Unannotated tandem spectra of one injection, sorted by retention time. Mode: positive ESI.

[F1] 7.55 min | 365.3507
(347.277; 999)
(225.210; 828)
(184.900; 776)
(339.937; 750)
(294.216; 736)
(350.342; 710)
(293.119; 697)
(89.061; 671)
(136.072; 657)
(358.026; 644)
(164.924; 618)
(345.202; 605)
(246.895; 592)
(363.346; 592)
(274.818; 578)
(338.293; 578)
(241.248; 552)
(272.263; 539)
(292.925; 526)
(254.101; 500)
(303.305; 421)
(345.346; 421)

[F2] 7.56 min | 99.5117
(88.003; 999)
(97.010; 827)

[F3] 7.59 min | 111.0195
(97.010; 999)
(89.000; 691)
(98.006; 659)
(100.007; 627)
(106.012; 617)
(76.035; 510)
(88.001; 489)
(101.948; 457)

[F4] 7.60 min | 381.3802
(381.380; 999)
(147.118; 322)
(365.377; 313)
(97.099; 291)
(160.091; 268)
(255.202; 263)
(363.343; 263)
(198.182; 250)
(379.335; 245)
(337.321; 227)
(133.083; 213)
(283.270; 213)
(206.882; 209)
(379.872; 204)
(338.337; 186)
(379.132; 182)
(156.126; 177)
(220.925; 168)
(233.113; 164)
(362.343; 159)
(339.244; 154)
(142.081; 141)

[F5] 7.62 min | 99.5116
(99.513; 999)
(79.018; 945)
(96.564; 89)

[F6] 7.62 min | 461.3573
(171.138; 999)
(283.267; 574)
(215.040; 554)
(299.116; 534)
(387.274; 514)
(108.042; 475)
(239.079; 475)
(372.956; 455)
(245.118; 445)
(432.338; 445)
(304.254; 435)
(403.298; 435)
(181.049; 425)
(418.385; 415)
(326.110; 396)
(201.076; 386)
(224.072; 376)
(397.161; 366)
(434.312; 346)
(419.260; 336)
(199.062; 297)
(331.095; 297)

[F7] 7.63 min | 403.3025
(172.145; 999)
(171.137; 908)
(330.209; 253)
(170.966; 194)
(261.047; 194)
(231.982; 186)
(259.050; 174)
(337.138; 170)
(136.070; 154)
(377.133; 138)
(401.216; 134)
(359.243; 130)
(360.325; 130)
(362.271; 130)
(170.833; 118)
(401.260; 118)
(296.084; 107)
(401.300; 107)
(241.128; 99)
(172.861; 87)
(340.835; 83)
(333.120; 59)

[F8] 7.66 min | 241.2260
(241.229; 999)
(109.103; 690)
(85.104; 545)
(113.127; 463)
(137.985; 427)
(159.069; 427)
(173.102; 345)
(204.180; 327)
(172.093; 318)
(219.008; 45)

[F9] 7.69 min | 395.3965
(395.397; 999)
(353.290; 863)
(212.094; 708)
(227.094; 669)
(227.199; 621)
(226.226; 562)
(393.224; 524)
(334.315; 514)
(137.129; 504)
(296.125; 495)
(351.403; 495)
(283.127; 475)
(352.343; 475)
(386.343; 446)
(107.966; 437)
(331.178; 437)
(173.008; 427)
(335.050; 427)
(322.312; 417)
(393.197; 417)
(393.321; 417)
(163.142; 398)

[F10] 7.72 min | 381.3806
(381.380; 999)
(334.315; 281)
(210.147; 260)
(142.062; 251)
(379.363; 251)
(239.086; 246)
(338.332; 229)
(163.145; 203)
(377.273; 199)
(117.088; 195)
(221.168; 190)
(343.274; 190)
(221.141; 164)
(319.314; 164)
(379.328; 164)
(251.084; 160)
(362.325; 151)
(241.218; 138)
(343.797; 134)
(379.241; 134)
(363.305; 130)
(339.325; 117)

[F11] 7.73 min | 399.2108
(399.210; 999)
(156.142; 137)
(296.297; 127)
(167.081; 112)
(334.821; 112)
(204.977; 109)
(300.119; 109)
(359.306; 109)
(360.311; 109)
(291.308; 103)
(351.353; 103)
(358.306; 99)
(314.142; 97)
(361.196; 97)
(154.976; 92)
(300.149; 92)
(253.129; 90)
(397.266; 86)
(204.997; 84)
(379.311; 84)
(335.819; 77)
(212.065; 75)

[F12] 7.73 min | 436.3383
(406.333; 999)
(436.338; 566)
(201.042; 455)
(254.067; 404)
(407.335; 404)
(395.266; 382)
(111.115; 375)
(417.264; 375)
(306.893; 360)
(361.338; 353)
(361.939; 353)
(163.033; 345)
(377.235; 330)
(419.338; 316)
(336.092; 301)
(266.985; 294)
(353.845; 294)
(360.323; 294)
(434.413; 294)
(164.917; 287)
(392.350; 287)
(325.315; 279)

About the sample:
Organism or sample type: Pan troglodytes
Mass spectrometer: maXis
Study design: Skin swabs from Hadza people and from chimpanzees, plus environmental items such as repellents, were profiled by untargeted LC-MS/MS. The design compares skin of different body sites and species against control blanks.
Preparation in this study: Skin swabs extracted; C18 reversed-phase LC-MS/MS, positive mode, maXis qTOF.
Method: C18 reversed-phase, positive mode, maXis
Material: skin swab
Study: Skin of the Hadza - C18-LC-MS/MS Positive Polarity
Keywords: food, honey, plants, environment
